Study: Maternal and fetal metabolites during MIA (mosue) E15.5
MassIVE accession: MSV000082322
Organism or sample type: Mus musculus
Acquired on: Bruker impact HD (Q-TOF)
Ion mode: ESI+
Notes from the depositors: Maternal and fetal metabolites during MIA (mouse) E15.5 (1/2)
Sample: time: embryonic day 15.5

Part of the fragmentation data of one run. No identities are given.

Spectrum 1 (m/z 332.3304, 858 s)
large, above 50% of base peak: 332.3328
medium, 10-50%: 240.2655
small, below 10%: 91.0562, 158.0222, 181.0631, 206.1454, 244.0924, 289.1521, 289.2366, 314.0934

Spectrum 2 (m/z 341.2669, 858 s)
large, above 50% of base peak: 341.2674
medium, 10-50%: 339.2063
small, below 10%: 146.1044, 158.9671, 193.1017, 266.9306, 271.9780, 275.1224, 312.1799, 317.0605

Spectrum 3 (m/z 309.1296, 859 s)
large, above 50% of base peak: 309.1332
medium, 10-50%: 267.0574, 287.1270, 307.1470
small, below 10%: 152.9171, 182.0466, 203.1419, 248.0846, 261.1447, 307.1060

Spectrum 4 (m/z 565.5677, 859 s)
large, above 50% of base peak: 282.2791, 310.3112, 565.5695
medium, 10-50%: 283.2786, 299.2984, 300.3131, 309.3271, 311.3135, 328.3383, 562.4169

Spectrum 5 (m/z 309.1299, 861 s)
large, above 50% of base peak: 309.1328
medium, 10-50%: 193.0771, 307.1190
small, below 10%: 107.9658, 171.0776, 172.0995, 239.9053, 307.1987, 307.2242, 307.2657

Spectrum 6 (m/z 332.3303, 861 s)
large, above 50% of base peak: 240.2689
medium, 10-50%: 91.0525, 162.9991, 190.9016, 289.1408, 289.1764, 313.1855, 314.0863, 317.2106, 330.3428

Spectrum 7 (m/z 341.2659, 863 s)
large, above 50% of base peak: 341.2657
medium, 10-50%: 90.9792, 132.0837, 155.1440, 159.1224, 197.0424, 296.9801
small, below 10%: 272.9695, 283.0735, 308.2921

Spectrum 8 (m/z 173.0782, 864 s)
large, above 50% of base peak: 173.0786
medium, 10-50%: 130.0629
small, below 10%: 131.1208, 156.0405

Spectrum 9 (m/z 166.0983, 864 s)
large, above 50% of base peak: 166.0974
medium, 10-50%: 124.0862, 125.0836, 138.1118
small, below 10%: 84.0454, 84.0824, 123.0908, 126.0622, 126.0789, 149.0844

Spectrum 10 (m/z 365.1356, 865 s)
large, above 50% of base peak: 365.1350
medium, 10-50%: 90.9763, 226.9512
small, below 10%: 123.0861, 158.9607, 162.9954, 179.0719, 243.1029, 345.1697, 363.1200

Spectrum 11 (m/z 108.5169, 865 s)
large, above 50% of base peak: 80.9443, 98.9528

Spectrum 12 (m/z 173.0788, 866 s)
large, above 50% of base peak: 173.0777
medium, 10-50%: 130.0607
small, below 10%: 106.9485, 148.9751, 160.0993

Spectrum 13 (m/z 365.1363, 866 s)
large, above 50% of base peak: 365.1364
medium, 10-50%: 90.9774
small, below 10%: 226.9525, 244.1001, 245.1124, 252.8725, 305.1781, 361.1057, 363.1500, 363.2549

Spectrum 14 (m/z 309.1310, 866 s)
large, above 50% of base peak: 309.1325
medium, 10-50%: 307.1818, 307.2061
small, below 10%: 124.0872, 130.0401, 148.0460, 186.0006, 224.9748, 263.1236, 307.2538

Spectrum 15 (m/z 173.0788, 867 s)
large, above 50% of base peak: 173.0785
small, below 10%: 101.0724, 130.0572, 131.0659, 133.0754, 134.0702, 148.9793, 156.0785, 158.9730

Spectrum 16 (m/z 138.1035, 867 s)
large, above 50% of base peak: 138.1049
medium, 10-50%: 91.9629, 122.0861
small, below 10%: 79.0200, 116.9725

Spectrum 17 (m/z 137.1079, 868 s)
large, above 50% of base peak: 137.1068
small, below 10%: 79.0206, 96.0758, 116.9706

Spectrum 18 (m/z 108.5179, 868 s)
large, above 50% of base peak: 80.9387

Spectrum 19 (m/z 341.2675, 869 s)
large, above 50% of base peak: 341.2671
small, below 10%: 218.0683, 223.1305, 227.1693, 240.2321, 242.1149, 243.1081, 272.9784, 284.1074, 299.1273

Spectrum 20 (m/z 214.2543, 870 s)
large, above 50% of base peak: 214.2536
medium, 10-50%: 154.0392
small, below 10%: 131.0462, 157.0239, 172.9810, 195.1295

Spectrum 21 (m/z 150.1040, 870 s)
large, above 50% of base peak: 150.1030
medium, 10-50%: 80.9496
small, below 10%: 82.9450, 116.9708, 132.1026, 134.0651

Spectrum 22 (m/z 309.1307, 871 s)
large, above 50% of base peak: 309.1302
medium, 10-50%: 232.0812, 307.1867
small, below 10%: 158.9651, 198.0936, 219.0582, 263.8787, 268.2996, 292.0979, 307.2993

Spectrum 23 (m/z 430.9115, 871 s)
large, above 50% of base peak: 226.9500
medium, 10-50%: 158.9657, 168.0131, 301.1358, 364.9261, 379.7764, 388.2348, 428.3095, 428.3894, 429.3091

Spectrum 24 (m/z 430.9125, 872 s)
large, above 50% of base peak: 226.9512
medium, 10-50%: 90.9766, 158.9633, 388.7794, 428.3150, 429.2082, 429.2776, 429.3199
small, below 10%: 170.9949, 378.2560

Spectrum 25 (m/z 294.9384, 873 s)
large, above 50% of base peak: 158.9623, 226.9498
medium, 10-50%: 90.9778, 227.9542, 228.9599, 250.8662, 254.1027, 254.1404, 293.1729, 293.2059

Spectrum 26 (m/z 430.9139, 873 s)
large, above 50% of base peak: 226.9495
medium, 10-50%: 90.9768, 158.9637, 294.9399, 308.9783, 362.9191, 428.2367, 429.3087, 429.3882
small, below 10%: 227.0958

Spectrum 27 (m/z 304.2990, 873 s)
large, above 50% of base peak: 304.3011
medium, 10-50%: 212.2380
small, below 10%: 87.9755, 91.0559, 160.0980, 171.0295, 189.1188, 213.2435, 218.1269, 247.1234

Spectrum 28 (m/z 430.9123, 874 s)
large, above 50% of base peak: 158.9636, 226.9531
medium, 10-50%: 158.9412, 173.0150, 223.0173, 226.9812, 255.8899, 362.9275, 400.7911, 429.3246

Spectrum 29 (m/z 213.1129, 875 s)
large, above 50% of base peak: 213.1132
small, below 10%: 83.0806, 109.0775, 130.0841, 132.0701, 132.0872, 155.0552, 172.0690, 173.0815, 174.1113

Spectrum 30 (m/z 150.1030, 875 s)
large, above 50% of base peak: 150.0997
medium, 10-50%: 80.9511, 131.0479
small, below 10%: 82.9453, 91.0558, 110.0777, 122.0949, 133.0760, 134.0584, 136.0994
